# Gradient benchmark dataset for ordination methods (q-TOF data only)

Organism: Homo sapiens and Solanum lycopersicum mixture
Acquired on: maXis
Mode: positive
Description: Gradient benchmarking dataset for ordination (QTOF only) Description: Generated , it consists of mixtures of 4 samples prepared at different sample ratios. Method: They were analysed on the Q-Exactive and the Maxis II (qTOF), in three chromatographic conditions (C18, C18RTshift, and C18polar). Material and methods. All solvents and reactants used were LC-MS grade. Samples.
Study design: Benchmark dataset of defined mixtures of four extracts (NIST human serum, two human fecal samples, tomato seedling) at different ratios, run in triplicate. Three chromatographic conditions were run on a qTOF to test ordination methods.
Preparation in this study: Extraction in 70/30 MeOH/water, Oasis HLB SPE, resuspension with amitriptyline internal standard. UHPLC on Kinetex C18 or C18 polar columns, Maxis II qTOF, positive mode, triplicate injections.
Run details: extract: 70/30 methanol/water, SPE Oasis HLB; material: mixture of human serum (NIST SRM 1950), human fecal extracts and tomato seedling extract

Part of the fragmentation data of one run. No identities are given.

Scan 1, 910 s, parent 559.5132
large:
559.5178
medium:
124.0068
small:
557.4797 / 389.1641 / 352.2583 / 195.0997 / 184.8874

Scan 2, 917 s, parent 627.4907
large:
625.0339 / 624.0375
medium:
542.0222 / 511.9088 / 341.3415 / 266.2493 / 237.2240 / 145.0631
small:
479.9879 / 394.9771 / 381.2681 / 312.2512 / 295.1393 / 294.2447 / 291.9459 / 238.2201 / 219.2075 / 106.0534

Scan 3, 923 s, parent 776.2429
large:
359.0295 / 356.0670 / 355.0690 / 299.0617 / 223.0624
medium:
429.0892 / 371.1033 / 361.0231 / 360.0293 / 357.0638 / 341.0126 / 303.0146 / 297.0815 / 285.0061 / 281.0535 / 225.0446 / 224.0641 / 167.0505

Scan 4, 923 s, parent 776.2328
large:
359.0287 / 356.0692 / 355.0710 / 299.0618
medium:
445.1216 / 429.0893 / 373.0833 / 371.0988 / 361.0264 / 360.0288 / 357.0681 / 300.0598 / 297.0844 / 285.0077 / 281.0506 / 225.0420 / 223.0642 / 167.0558

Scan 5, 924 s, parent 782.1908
large:
782.1892
medium:
361.0219 / 358.0661 / 357.0696 / 356.0701 / 355.0749 / 301.0574 / 300.0680 / 223.0643 / 184.0750
small:
447.1151 / 431.0875 / 372.0992 / 371.0948 / 360.0249 / 359.0632 / 343.0108 / 225.0573

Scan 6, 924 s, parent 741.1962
large:
359.0290 / 299.0625 / 167.0548
medium:
416.0391 / 415.0385 / 360.0269 / 356.0684 / 355.0689 / 344.9775 / 341.0178 / 301.0596 / 300.0588 / 285.0085 / 281.0504 / 239.0952 / 225.0439 / 221.0825 / 149.0441

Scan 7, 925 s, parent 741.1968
large:
359.0295 / 299.0616 / 239.0939 / 167.0562
medium:
415.0363 / 360.0312 / 355.0711 / 344.9765 / 341.0163 / 301.0595 / 300.0616 / 285.0087 / 281.0525 / 240.0955 / 225.0432 / 221.0827 / 149.0458
small:
429.0901

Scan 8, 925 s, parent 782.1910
large:
782.1895
medium:
358.0710 / 357.0699 / 356.0706 / 355.0682 / 299.0634 / 225.0629
small:
373.0983 / 362.0222 / 361.0316 / 360.0338 / 359.0630 / 359.0244 / 301.0631 / 300.0624 / 287.0102 / 285.0090 / 226.0619

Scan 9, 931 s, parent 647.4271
large:
647.4207
medium:
591.3560 / 535.3021 / 479.2444 / 424.1808
small:
645.5190 / 423.1679 / 379.3072 / 311.1578 / 264.2688

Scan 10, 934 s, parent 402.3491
large:
177.0919 / 138.0679 / 137.0594
medium:
402.3488 / 178.0960 / 163.0775 / 150.0681 / 136.0518
small:
191.1030 / 151.0770 / 123.0450 / 121.0664 / 109.0653 / 108.0575 / 107.0513

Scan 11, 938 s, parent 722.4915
large:
663.4543 / 607.3896 / 551.3295 / 496.2696 / 495.2661
medium:
685.4357 / 664.4598 / 608.3920 / 553.3318 / 552.3313 / 439.2023
small:
665.4610 / 609.3925 / 497.2736 / 440.2143 / 383.1357 / 149.0001

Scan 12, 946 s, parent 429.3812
large:
165.0917
medium:
205.1251 / 191.1066 / 177.0925 / 163.1122 / 149.0958
small:
247.1729 / 219.1384 / 203.1073 / 177.1266 / 175.1120 / 167.0697 / 166.0964 / 139.0769 / 137.0969 / 135.0811

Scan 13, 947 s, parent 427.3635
large:
165.0923
medium:
219.1363 / 205.1219 / 191.1058 / 177.0912 / 163.1112 / 149.0959
small:
187.1140 / 175.1127 / 166.0931 / 159.1142 / 137.0965

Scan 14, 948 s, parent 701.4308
large:
701.4262
medium:
575.5036 / 573.4982 / 183.0438
small:
437.1890 / 310.3145 / 263.2358 / 189.1266 / 113.0012 / 109.1000

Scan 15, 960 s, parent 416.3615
large:
151.0765
medium:
416.3622 / 191.1092 / 177.0896 / 152.0764 / 150.0670 / 119.0872
small:
205.1183 / 195.1015 / 192.1123 / 178.0968 / 165.0891 / 164.0890 / 163.1186 / 163.0740 / 153.0856 / 131.0872 / 123.0823

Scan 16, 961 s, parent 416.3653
large:
151.0758
medium:
416.3629 / 191.1069 / 152.0814 / 150.0686
small:
192.1120 / 177.0900

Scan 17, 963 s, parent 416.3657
large:
151.0756
medium:
416.3642 / 191.1068 / 152.0811 / 150.0677
small:
177.0918

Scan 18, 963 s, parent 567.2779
large:
438.3477 / 311.3000 / 310.3111 / 284.2962 / 282.2780 / 236.2385
medium:
439.3492 / 327.3357 / 312.3240 / 285.2902 / 283.2665 / 281.2948 / 237.2425 / 224.2363 / 109.1027
small:
564.4755 / 438.2633 / 254.2449

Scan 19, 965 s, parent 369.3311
large:
369.3272 / 187.1235
medium:
354.3061 / 200.1340 / 186.1181
small:
235.0364 / 213.1411 / 188.1293 / 177.1267 / 88.0769

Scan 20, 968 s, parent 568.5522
large:
311.2948 / 284.2958 / 282.2786 / 264.2685
medium:
510.4875 / 327.3340 / 312.3208 / 310.3099 / 309.3266 / 285.3011 / 283.2653 / 281.2972 / 265.2716 / 252.2664 / 238.2523 / 181.0722
small:
313.3217 / 102.0938

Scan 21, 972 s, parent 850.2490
large:
371.0993 / 359.0291 / 356.0697 / 355.0680 / 299.0641
medium:
429.0821 / 373.0959 / 372.0993 / 360.0262 / 357.0712 / 301.0630 / 297.0835 / 285.0114 / 281.0539 / 225.0458 / 224.0651 / 223.0627 / 167.0563

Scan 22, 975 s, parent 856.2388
large:
431.0898 / 373.0958 / 361.0295 / 360.0288 / 358.0700 / 357.0697 / 356.0732 / 355.0732 / 299.0681 / 223.0655
medium:
375.0982 / 359.0271 / 301.0620 / 300.0650 / 287.0069 / 286.0098 / 225.0473 / 167.0549

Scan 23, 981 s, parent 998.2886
large:
371.1013 / 359.0279 / 355.0702
medium:
445.1190 / 431.0876 / 430.0919 / 429.0905 / 373.0801 / 372.0994 / 360.0217 / 357.0534 / 356.0719 / 299.0626 / 285.0059 / 281.0515 / 223.0656 / 167.0573
small:
503.1005

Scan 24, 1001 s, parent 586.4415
large:
558.0150 / 530.3726 / 474.3135 / 418.2497
medium:
531.3788 / 476.0013 / 475.3170 / 393.9698 / 362.1888 / 207.1010
small:
586.4329 / 494.0126 / 476.3189 / 455.9934 / 419.2512 / 363.1866 / 179.1052 / 147.1153

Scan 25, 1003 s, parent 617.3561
large:
615.5803 / 540.0052
medium:
615.5132 / 558.0598 / 558.0162 / 477.9911 / 393.9709 / 331.9527 / 219.1759 / 203.1461
small:
615.4673 / 476.0125 / 351.1331 / 311.9537 / 307.2108 / 259.1629 / 193.0881 / 186.9499
